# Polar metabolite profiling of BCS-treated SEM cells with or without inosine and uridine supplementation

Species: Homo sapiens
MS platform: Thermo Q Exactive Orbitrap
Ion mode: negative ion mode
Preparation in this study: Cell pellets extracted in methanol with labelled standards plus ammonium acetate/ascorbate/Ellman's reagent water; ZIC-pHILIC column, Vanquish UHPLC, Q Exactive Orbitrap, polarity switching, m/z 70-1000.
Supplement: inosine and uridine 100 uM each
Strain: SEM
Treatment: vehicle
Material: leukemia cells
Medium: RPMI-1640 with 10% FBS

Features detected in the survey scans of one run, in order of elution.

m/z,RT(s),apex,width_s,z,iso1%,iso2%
295.885,626,2.2e5,43,-,-,-
260.992,626,1.7e5,11,-,-,-
308.981,626,1.7e5,43,-,-,-
137.026,626,1.3e5,9,-,-,-
965.991,626,1.3e5,10,-,-,-
199.171,626,1.2e5,32,-,-,-
180.061,626,1.0e5,16,-,-,-
201.041,626,9.5e4,16,-,-,-
117.021,627,1.4e6,8,-,-,-
197.003,627,1.4e5,15,-,-,-
247.046,627,1.4e5,9,-,-,-
407.083,627,1.3e5,21,-,-,-
123.903,627,1.1e5,16,-,-,-
156.031,627,1.1e5,12,-,-,-
593.042,627,9.4e4,15,-,-,-
135.026,628,1.1e6,29,-,-,-
422.967,628,1.3e5,16,-,-,-
145.052,628,1.0e5,49,-,-,-
353.042,629,9.9e4,7,-,-,-
88.040,629,9.0e4,13,-,-,-
341.073,630,1.3e6,18,-,-,-
117.017,630,6.9e4,21,-,-,-
187.098,630,5.3e4,13,-,-,-
423.077,632,2.1e5,24,-,-,-
299.041,632,1.2e5,18,-,-,-
207.051,632,6.7e4,11,-,-,-
135.027,633,9.5e5,14,-,-,-
263.041,633,2.7e5,18,-,-,-
451.073,633,2.2e5,20,-,-,-
557.081,633,2.0e5,40,-,-,-
461.057,633,1.7e5,15,-,-,-
116.037,633,1.3e5,72,-,-,-
357.047,633,1.2e5,16,-,-,-
84.009,633,1.1e5,30,-,-,-
206.031,633,9.9e4,23,-,-,-
461.073,633,8.8e4,7,-,-,-
101.061,633,8.2e4,13,-,-,-
168.031,633,8.1e4,13,-,-,-
537.054,633,6.9e4,34,-,-,-
275.088,633,6.7e4,14,-,-,-
117.021,634,1.0e6,30,-,-,-
310.988,634,2.9e5,23,-,-,-
541.085,634,2.9e5,32,-,-,-
337.011,634,2.2e5,15,-,-,-
297.883,634,2.1e5,15,-,-,-
465.089,634,1.5e5,34,-,-,-
445.004,634,9.5e4,22,-,-,-
303.083,635,9.8e5,14,1,13,-
291.016,635,2.4e5,14,-,-,-
467.047,635,1.4e5,19,-,-,-
495.080,635,9.7e4,18,-,-,-
326.964,635,8.9e4,28,-,-,-
280.056,635,8.5e4,19,-,-,-
72.993,636,4.4e5,16,-,-,-
285.073,636,3.3e5,13,-,-,-
342.076,636,1.4e5,19,-,-,-
91.022,636,1.4e5,60,-,-,-
238.979,636,1.1e5,24,-,-,-
136.005,636,1.0e5,28,-,-,-
139.024,636,9.3e4,30,-,-,-
207.093,636,4.7e4,8,-,-,-
87.009,638,9.6e5,8,-,-,-
149.010,638,2.5e5,13,-,-,-
184.987,638,1.8e5,14,-,-,-
426.031,638,1.7e5,14,-,-,-
368.977,638,1.4e5,8,-,-,-
246.990,638,1.3e5,9,-,-,-
558.113,638,1.2e5,12,-,-,-
168.014,638,9.8e4,71,-,-,-
290.020,638,8.1e4,9,-,-,-
481.064,638,7.8e4,18,-,-,-
277.056,639,2.5e5,23,-,-,-
242.013,639,1.3e5,85,-,-,-
129.040,639,1.3e5,22,-,-,-
85.004,639,1.0e5,21,-,-,-
262.025,639,9.9e4,16,-,-,-
187.026,639,9.8e4,21,-,-,-
540.089,639,7.7e4,8,-,-,-
289.057,639,6.3e4,9,-,-,-
112.989,640,7.0e5,26,-,-,-
235.046,640,6.9e5,15,1,8,-
71.014,640,3.2e5,72,-,-,-
319.012,640,1.7e5,12,-,-,-
112.005,640,1.2e5,92,-,-,-
244.971,640,1.0e5,32,-,-,-
382.965,640,1.0e5,48,-,-,-
189.041,640,8.2e4,11,-,-,-
229.036,640,6.2e4,13,-,-,-
74.025,641,1.4e5,26,-,-,-
395.064,641,1.4e5,22,-,-,-
421.042,641,1.3e5,34,-,-,-
143.109,641,1.3e5,72,-,-,-
130.089,641,1.1e5,32,-,-,-
129.094,641,7.4e4,34,-,-,-
135.013,641,6.8e4,9,-,-,-
480.983,641,6.4e4,13,-,-,-
302.052,641,6.2e4,6,-,-,-
121.004,642,8.7e4,13,-,-,-
491.048,642,8.5e4,19,-,-,-
184.980,642,7.1e4,15,-,-,-
309.992,642,6.6e4,15,-,-,-
261.948,643,3.8e5,23,-,-,-
402.011,643,3.0e5,25,-,-,-
667.024,643,1.7e5,23,-,-,-
449.038,643,1.2e5,23,-,-,-
247.046,643,1.0e5,20,-,-,-
249.062,643,9.8e4,20,-,-,-
238.008,643,8.5e4,23,-,-,-
288.976,643,7.9e4,20,-,-,-
460.004,643,6.7e4,12,-,-,-
78.959,645,1.6e5,44,-,-,-
343.031,645,1.3e5,19,-,-,-
351.026,645,1.1e5,14,-,-,-
423.248,645,9.5e4,8,-,-,-
185.113,645,9.1e4,68,-,-,-
524.058,645,6.2e4,11,-,-,-
275.041,646,2.7e5,26,-,-,-
404.028,646,1.8e5,25,-,-,-
335.061,646,1.1e5,14,-,-,-
213.041,646,1.1e5,16,-,-,-
170.011,647,1.6e5,98,-,-,-
156.031,647,1.0e5,20,-,-,-
689.008,647,9.8e4,11,-,-,-
197.913,647,5.1e4,5,-,-,-
390.036,648,1.6e6,7,-,-,-
87.009,648,1.2e6,5,-,-,-
146.047,648,4.8e5,5,-,-,-
351.056,648,3.8e5,6,-,-,-
303.016,648,3.7e5,6,-,-,-
135.074,648,3.0e5,5,-,-,-
175.016,648,2.6e5,4,-,-,-
174.965,648,2.5e5,5,-,-,-
295.031,648,2.4e5,7,-,-,-
350.976,648,1.4e5,22,-,-,-
479.085,648,1.0e5,11,-,-,-
135.048,648,1.0e5,7,-,-,-
210.042,648,9.0e4,9,-,-,-
171.104,648,8.4e4,35,-,-,-
385.062,648,8.3e4,13,-,-,-
465.033,648,8.3e4,14,-,-,-
244.059,648,6.9e4,8,-,-,-
259.022,648,4.8e4,7,-,-,-
334.047,649,1.2e6,19,-,-,-
265.056,649,3.8e5,15,-,-,-
285.025,649,3.5e5,18,-,-,-
254.979,649,1.6e5,28,-,-,-
313.020,649,7.7e4,18,-,-,-
201.005,649,6.9e4,14,-,-,-
261.966,649,6.2e4,15,-,-,-
164.036,649,5.2e4,15,-,-,-
103.004,650,3.2e5,53,-,-,-
379.088,650,2.7e5,92,-,-,-
525.054,650,2.3e5,15,-,-,-
458.902,650,1.2e5,34,-,-,-
524.078,650,1.2e5,34,-,-,-
421.007,650,1.1e5,40,-,-,-
143.073,650,8.4e4,42,-,-,-
383.046,650,8.3e4,9,-,-,-
124.005,650,8.1e4,9,-,-,-
555.065,650,8.0e4,40,-,-,-
291.053,650,7.1e4,16,-,-,-
385.008,650,6.7e4,19,-,-,-
96.960,652,8.1e5,16,-,-,-
744.086,652,2.4e5,16,1,28,-
168.982,652,2.1e5,9,-,-,-
441.069,652,2.0e5,19,-,-,-
578.960,652,1.5e5,16,-,-,-
406.044,652,1.0e5,71,-,-,-
260.992,652,9.6e4,58,-,-,-
368.966,652,7.5e4,53,-,-,-
237.026,652,7.5e4,13,-,-,-
475.056,652,7.0e4,8,-,-,-
540.088,652,6.2e4,7,-,-,-
223.046,652,6.1e4,11,-,-,-
405.047,652,5.7e4,8,-,-,-
171.989,652,5.6e4,8,-,-,-
121.042,652,5.5e4,8,-,-,-
168.032,652,4.7e4,7,-,-,-
483.043,653,1.1e6,12,1,17,-
495.043,653,3.9e5,15,1,21,-
365.035,653,3.6e5,18,-,-,-
482.047,653,2.5e5,14,-,-,-
371.539,653,2.1e5,11,2,37,-
353.053,653,1.6e5,13,-,-,-
417.053,653,1.5e5,12,-,-,-
233.155,653,8.4e4,16,-,-,-
115.078,653,8.1e4,46,-,-,-
170.995,653,7.8e4,21,-,-,-
205.036,653,7.8e4,6,-,-,-
291.036,653,7.5e4,16,-,-,-
391.089,653,7.4e4,8,-,-,-
292.067,653,6.8e4,33,-,-,-
123.903,653,6.1e4,13,-,-,-
236.998,653,5.9e4,16,-,-,-
463.053,653,5.6e4,15,-,-,-
465.069,653,5.5e4,8,-,-,-
409.099,654,7.7e5,20,1,18,-
523.074,654,4.4e5,52,-,-,-
439.034,654,3.5e5,13,-,-,-
193.036,654,2.6e5,16,-,-,-
